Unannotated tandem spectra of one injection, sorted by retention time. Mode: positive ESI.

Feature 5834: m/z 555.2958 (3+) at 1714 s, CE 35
≤ 10 %:
783.269, 727.508, 718.673, 663.525, 656.521, 653.767, 633.116, 528.362, 400.400, 213.112
10–30 %:
717.916, 711.223
30–70 %:
662.632
> 70 %:
726.696

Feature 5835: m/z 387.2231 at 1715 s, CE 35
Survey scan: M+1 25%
≤ 10 %:
378.395, 375.796, 370.211, 351.211, 330.328, 297.949, 274.299, 272.245, 254.132, 223.140, 217.215, 187.095
10–30 %:
369.168
> 70 %:
203.060

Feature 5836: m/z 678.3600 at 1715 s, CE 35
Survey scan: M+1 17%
≤ 10 %:
668.898, 666.031, 661.698, 659.408, 642.402, 532.438, 459.338, 293.043
10–30 %:
660.476, 407.356, 235.167
30–70 %:
435.333, 244.200
> 70 %:
478.319

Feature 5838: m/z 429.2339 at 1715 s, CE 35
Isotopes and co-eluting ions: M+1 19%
≤ 10 %:
419.779, 357.722, 328.322, 242.213
> 70 %:
245.117

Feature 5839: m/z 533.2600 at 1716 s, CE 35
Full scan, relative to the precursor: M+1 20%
≤ 10 %:
524.030, 479.215, 405.286, 387.243, 374.161, 367.113, 356.090
10–30 %:
497.182, 334.230, 316.179, 315.158
30–70 %:
402.176, 384.211
> 70 %:
515.272

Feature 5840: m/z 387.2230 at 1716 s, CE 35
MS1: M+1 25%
≤ 10 %:
379.042, 378.127, 370.261, 298.033, 271.927, 254.136, 187.124, 185.116
10–30 %:
369.203
> 70 %:
203.053

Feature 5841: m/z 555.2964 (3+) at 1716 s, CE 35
≤ 10 %:
1008.606, 880.456, 783.281, 727.676, 718.643, 656.469, 653.818, 528.412, 400.366
10–30 %:
717.917, 711.151, 663.201, 662.449
> 70 %:
726.734

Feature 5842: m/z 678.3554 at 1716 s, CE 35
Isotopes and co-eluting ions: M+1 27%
≤ 10 %:
661.572, 660.486, 659.369, 532.318, 460.279, 417.299, 407.342, 293.189, 263.105
10–30 %:
459.352, 244.104, 235.068
30–70 %:
435.259
> 70 %:
478.259

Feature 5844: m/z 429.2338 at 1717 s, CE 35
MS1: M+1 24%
≤ 10 %:
419.326, 411.211, 328.381, 242.134
> 70 %:
245.160

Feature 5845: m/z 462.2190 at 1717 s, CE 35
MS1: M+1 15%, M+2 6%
≤ 10 %:
453.256, 416.350, 398.298, 303.246, 295.074, 260.116, 186.996, 159.044
10–30 %:
443.382, 408.135
30–70 %:
426.225, 313.021
> 70 %:
444.253, 331.055

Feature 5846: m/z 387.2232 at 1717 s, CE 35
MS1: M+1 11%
≤ 10 %:
376.038, 375.015, 352.240, 343.364, 298.164, 274.062, 271.934, 254.119, 217.127, 187.162
10–30 %:
378.139, 370.330, 369.234
> 70 %:
203.068

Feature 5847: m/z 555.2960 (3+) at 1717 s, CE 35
≤ 10 %:
1008.509, 783.296, 727.556, 718.506, 656.568, 653.863, 528.477, 504.939, 400.361
10–30 %:
717.802, 711.168, 663.130
30–70 %:
662.479
> 70 %:
726.707

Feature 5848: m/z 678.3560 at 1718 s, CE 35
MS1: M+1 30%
≤ 10 %:
661.337, 659.302, 532.287, 514.288, 460.290, 417.139, 407.306, 293.241
10–30 %:
660.372, 459.254, 244.176, 235.165
30–70 %:
435.258
> 70 %:
478.282

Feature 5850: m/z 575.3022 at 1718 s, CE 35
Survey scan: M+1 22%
≤ 10 %:
540.409, 539.245, 425.375, 330.048, 313.110, 234.054, 227.052, 217.063
10–30 %:
558.347, 342.270, 331.140
30–70 %:
349.167
> 70 %:
557.306, 443.221

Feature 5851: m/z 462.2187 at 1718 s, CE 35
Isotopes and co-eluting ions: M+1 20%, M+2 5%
≤ 10 %:
425.725, 398.156, 380.126, 368.405, 318.217, 303.150, 260.091, 159.094
10–30 %:
443.273, 426.329, 408.193
30–70 %:
313.047
> 70 %:
444.239, 331.064

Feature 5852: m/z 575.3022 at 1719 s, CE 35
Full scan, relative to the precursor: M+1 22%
≤ 10 %:
560.256, 541.260, 426.206, 343.243, 217.104
10–30 %:
445.293, 443.384, 350.167, 349.174, 332.240, 331.140
30–70 %:
559.301, 444.283
> 70 %:
558.329

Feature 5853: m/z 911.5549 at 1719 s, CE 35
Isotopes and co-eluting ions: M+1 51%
10–30 %:
875.557, 868.472, 766.019, 764.485, 730.547, 729.735, 725.527, 691.938, 676.353, 585.443, 456.293
30–70 %:
894.554, 857.509
> 70 %:
893.508

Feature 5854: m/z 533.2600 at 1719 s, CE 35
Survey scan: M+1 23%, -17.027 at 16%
≤ 10 %:
524.081, 479.264, 387.210, 374.001, 367.094, 356.092, 316.140
10–30 %:
497.213, 405.243, 334.214, 315.198
30–70 %:
402.177, 384.154
> 70 %:
515.265

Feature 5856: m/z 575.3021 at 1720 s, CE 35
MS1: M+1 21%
≤ 10 %:
540.348, 539.302, 425.366, 415.300, 342.219, 313.116, 234.182, 227.123, 217.074
10–30 %:
558.276, 331.165
30–70 %:
349.145
> 70 %:
557.370, 443.237

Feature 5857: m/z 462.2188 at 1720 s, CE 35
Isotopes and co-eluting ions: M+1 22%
≤ 10 %:
453.014, 445.341, 380.233, 368.369, 315.081, 303.324, 260.207, 186.931, 159.057
10–30 %:
408.202, 313.152
30–70 %:
426.314
> 70 %:
444.165, 331.094

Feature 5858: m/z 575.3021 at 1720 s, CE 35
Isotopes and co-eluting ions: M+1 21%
≤ 10 %:
560.230, 541.294, 426.275, 343.196, 234.146
10–30 %:
445.264, 443.257, 350.142, 349.109, 332.151, 331.116
30–70 %:
559.301
> 70 %:
558.282, 444.253

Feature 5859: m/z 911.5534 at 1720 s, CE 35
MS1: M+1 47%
10–30 %:
892.853, 879.990, 867.428, 850.818, 845.574, 780.544, 753.816, 729.340, 655.394, 438.306
30–70 %:
902.908, 894.632, 875.432
> 70 %:
893.587

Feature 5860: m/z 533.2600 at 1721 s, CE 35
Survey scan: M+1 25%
≤ 10 %:
523.642, 479.277, 387.317, 374.172, 367.205, 356.147, 316.240
10–30 %:
497.250, 405.202, 334.227, 315.143
30–70 %:
402.197, 384.181
> 70 %:
515.249

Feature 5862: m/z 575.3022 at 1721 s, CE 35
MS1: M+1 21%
≤ 10 %:
540.304, 462.403, 425.265, 415.279, 342.288, 313.192, 234.184, 227.097
10–30 %:
558.389, 331.220, 217.089
30–70 %:
349.184
> 70 %:
557.352, 443.255

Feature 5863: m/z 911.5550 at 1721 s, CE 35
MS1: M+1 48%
10–30 %:
875.684, 842.886, 821.553, 780.662, 749.665, 677.836, 589.567, 439.658, 438.662, 341.256
30–70 %:
894.565, 796.621, 792.443
> 70 %:
893.545

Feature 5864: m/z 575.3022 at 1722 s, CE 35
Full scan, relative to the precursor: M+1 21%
≤ 10 %:
560.292, 541.319, 426.272, 343.276, 217.003
10–30 %:
445.293, 443.267, 350.130, 349.147, 332.153, 331.017
30–70 %:
559.299
> 70 %:
558.331, 444.258

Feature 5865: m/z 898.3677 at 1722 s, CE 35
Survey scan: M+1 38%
≤ 10 %:
881.564, 751.432, 637.342, 636.329, 626.430, 597.420
10–30 %:
880.446
30–70 %:
686.407, 654.390
> 70 %:
685.399

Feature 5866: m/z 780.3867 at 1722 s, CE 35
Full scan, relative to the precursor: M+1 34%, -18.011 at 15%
≤ 10 %:
744.253, 675.450, 652.303, 536.447, 419.357, 340.207, 332.272, 243.038
30–70 %:
762.341
> 70 %:
437.269

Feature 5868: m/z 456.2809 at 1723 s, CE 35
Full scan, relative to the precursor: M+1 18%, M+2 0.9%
≤ 10 %:
147.012
> 70 %:
244.100

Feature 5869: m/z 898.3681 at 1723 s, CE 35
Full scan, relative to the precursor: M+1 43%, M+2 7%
≤ 10 %:
881.467, 879.703, 752.516, 751.475, 637.374, 626.403, 619.420, 618.404
10–30 %:
880.519, 636.361, 597.342
30–70 %:
686.550, 654.306
> 70 %:
685.429

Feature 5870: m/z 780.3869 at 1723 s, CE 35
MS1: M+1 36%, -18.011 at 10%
≤ 10 %:
763.374, 761.754, 637.442, 536.342, 419.389, 332.264, 243.084
10–30 %:
744.537, 675.416
30–70 %:
762.422
> 70 %:
437.264

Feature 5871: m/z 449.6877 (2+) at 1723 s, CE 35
≤ 10 %:
712.481, 664.425, 654.324, 637.287, 597.311, 510.330, 441.847, 431.350, 382.338, 372.166, 245.202
10–30 %:
685.437
30–70 %:
432.555
> 70 %:
441.164

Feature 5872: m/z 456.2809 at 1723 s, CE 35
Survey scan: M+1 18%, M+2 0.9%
≤ 10 %:
449.035, 441.393, 440.312, 423.351, 227.033
10–30 %:
246.181
> 70 %:
245.146, 244.163

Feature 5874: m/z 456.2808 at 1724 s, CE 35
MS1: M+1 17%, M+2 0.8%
≤ 10 %:
227.179
> 70 %:
244.124

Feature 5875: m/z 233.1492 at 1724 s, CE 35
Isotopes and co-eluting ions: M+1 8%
≤ 10 %:
73.955
10–30 %:
132.063
30–70 %:
187.180
> 70 %:
215.056

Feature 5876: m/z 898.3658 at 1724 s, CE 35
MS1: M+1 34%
≤ 10 %:
881.430, 879.621, 751.450, 637.316, 636.317, 626.435, 597.363
10–30 %:
880.483, 686.415
30–70 %:
654.422
> 70 %:
685.431

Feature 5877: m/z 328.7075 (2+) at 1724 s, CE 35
≤ 10 %:
543.472, 441.751, 427.012, 369.430, 322.825, 316.791, 229.024
10–30 %:
378.379, 199.103
30–70 %:
435.915, 227.076
> 70 %:
430.331

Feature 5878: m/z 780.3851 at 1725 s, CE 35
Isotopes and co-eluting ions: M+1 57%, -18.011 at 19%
≤ 10 %:
761.846, 744.486, 652.464, 536.415, 419.351, 332.275, 243.138, 225.037
10–30 %:
675.324
30–70 %:
762.549
> 70 %:
437.254

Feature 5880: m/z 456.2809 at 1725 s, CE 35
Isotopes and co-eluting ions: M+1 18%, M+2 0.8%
≤ 10 %:
227.167, 147.015
> 70 %:
244.118

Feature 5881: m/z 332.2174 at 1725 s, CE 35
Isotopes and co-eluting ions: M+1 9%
≤ 10 %:
322.940, 277.164, 242.989, 215.041, 201.006, 199.012, 185.056
30–70 %:
227.002
> 70 %:
314.236, 213.063

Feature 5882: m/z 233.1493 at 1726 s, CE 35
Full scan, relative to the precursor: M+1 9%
≤ 10 %:
73.950
10–30 %:
132.043
30–70 %:
187.143
> 70 %:
215.031

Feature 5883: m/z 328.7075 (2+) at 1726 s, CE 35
≤ 10 %:
543.416, 435.913, 378.419, 369.519, 319.782
10–30 %:
199.073
30–70 %:
227.041
> 70 %:
430.335

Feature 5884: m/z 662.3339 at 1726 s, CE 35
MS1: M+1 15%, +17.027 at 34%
≤ 10 %:
626.324, 540.238, 529.477, 512.104, 444.231, 419.292
10–30 %:
627.407, 539.216, 443.205, 418.219
30–70 %:
645.426, 557.313, 436.233
> 70 %:
644.294

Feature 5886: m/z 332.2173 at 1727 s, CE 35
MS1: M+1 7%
≤ 10 %:
314.737, 295.927, 259.273, 243.212, 201.100, 185.136, 131.861
10–30 %:
322.750, 318.731, 295.130, 227.044, 199.016
30–70 %:
213.085
> 70 %:
314.036

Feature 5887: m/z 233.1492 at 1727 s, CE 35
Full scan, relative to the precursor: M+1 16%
≤ 10 %:
73.920
10–30 %:
132.046
30–70 %:
187.084
> 70 %:
215.016

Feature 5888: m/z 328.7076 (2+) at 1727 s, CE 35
≤ 10 %:
441.757, 426.791, 369.239, 354.183, 319.857, 308.065, 239.737
10–30 %:
436.858, 378.401, 372.884, 199.094
30–70 %:
435.924, 227.072
> 70 %:
430.356

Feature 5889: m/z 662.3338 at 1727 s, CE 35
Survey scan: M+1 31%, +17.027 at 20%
≤ 10 %:
556.525, 522.206, 419.242
10–30 %:
643.767, 627.345, 626.419, 540.233, 539.201, 418.251
30–70 %:
557.291, 443.266, 436.227
> 70 %:
645.326, 644.416

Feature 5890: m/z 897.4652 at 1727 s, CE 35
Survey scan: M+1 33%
≤ 10 %:
879.531, 751.412
> 70 %:
685.388

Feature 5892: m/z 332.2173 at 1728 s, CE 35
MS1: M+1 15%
≤ 10 %:
318.885, 272.036, 239.282, 217.113
10–30 %:
326.876, 326.062, 322.808, 285.359, 246.036, 201.121, 184.872
30–70 %:
226.961
> 70 %:
314.290, 213.037

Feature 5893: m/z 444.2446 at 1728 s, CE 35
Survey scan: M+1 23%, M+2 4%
≤ 10 %:
434.470, 431.666, 409.302, 312.191, 246.253, 244.248, 224.168, 217.994
10–30 %:
435.314, 214.195
30–70 %:
427.316, 242.115, 203.073
> 70 %:
426.319

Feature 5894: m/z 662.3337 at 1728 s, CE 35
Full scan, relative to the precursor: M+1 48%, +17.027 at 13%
≤ 10 %:
556.476, 540.266, 425.318, 419.293, 331.217
10–30 %:
627.343, 626.403, 539.219, 443.280, 418.224
30–70 %:
645.275, 557.341, 436.210
> 70 %:
644.325

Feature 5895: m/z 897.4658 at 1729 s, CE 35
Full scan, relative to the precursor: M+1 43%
≤ 10 %:
751.605
> 70 %:
685.456

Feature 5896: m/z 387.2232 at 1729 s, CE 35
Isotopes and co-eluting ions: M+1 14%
≤ 10 %:
369.226, 365.087, 240.130
10–30 %:
371.316, 274.091, 273.114, 272.097, 255.079, 254.152, 186.980
30–70 %:
379.125, 370.327
> 70 %:
204.115, 203.103

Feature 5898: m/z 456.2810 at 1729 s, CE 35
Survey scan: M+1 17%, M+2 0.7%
≤ 10 %:
245.204, 227.136
> 70 %:
244.137

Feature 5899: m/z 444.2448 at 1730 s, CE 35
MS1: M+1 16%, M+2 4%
≤ 10 %:
437.911, 431.867, 343.358, 331.346, 328.196, 312.233, 292.145, 246.198, 244.221
10–30 %:
435.385, 242.071
30–70 %:
427.191, 203.132
> 70 %:
426.320

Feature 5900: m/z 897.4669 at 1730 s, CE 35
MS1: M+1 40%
≤ 10 %:
751.439
> 70 %:
685.398

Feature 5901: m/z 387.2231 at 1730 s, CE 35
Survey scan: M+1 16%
≤ 10 %:
376.054
10–30 %:
378.693, 299.264, 272.977, 272.210, 255.218, 254.098, 188.101, 187.028
30–70 %:
379.389, 371.222
> 70 %:
370.313, 204.115, 203.064

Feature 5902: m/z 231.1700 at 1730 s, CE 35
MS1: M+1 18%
≤ 10 %:
214.792, 117.883
10–30 %:
221.890, 131.904, 71.897
> 70 %:
213.115, 185.115, 85.928

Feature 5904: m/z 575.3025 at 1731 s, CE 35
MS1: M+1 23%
≤ 10 %:
540.354, 350.158, 342.201, 332.274, 313.237, 234.087, 217.050
10–30 %:
444.255, 425.243, 331.188
30–70 %:
558.354, 349.217
> 70 %:
557.391, 443.259

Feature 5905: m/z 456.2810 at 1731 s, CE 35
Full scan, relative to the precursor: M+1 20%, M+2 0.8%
≤ 10 %:
226.953
10–30 %:
245.205
> 70 %:
244.167

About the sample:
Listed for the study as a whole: food metagenome, blank sample
Mass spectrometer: LTQ-FT (Thermo Fisher Scientific)
This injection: organism: food metagenome; food: Natto
Dataset: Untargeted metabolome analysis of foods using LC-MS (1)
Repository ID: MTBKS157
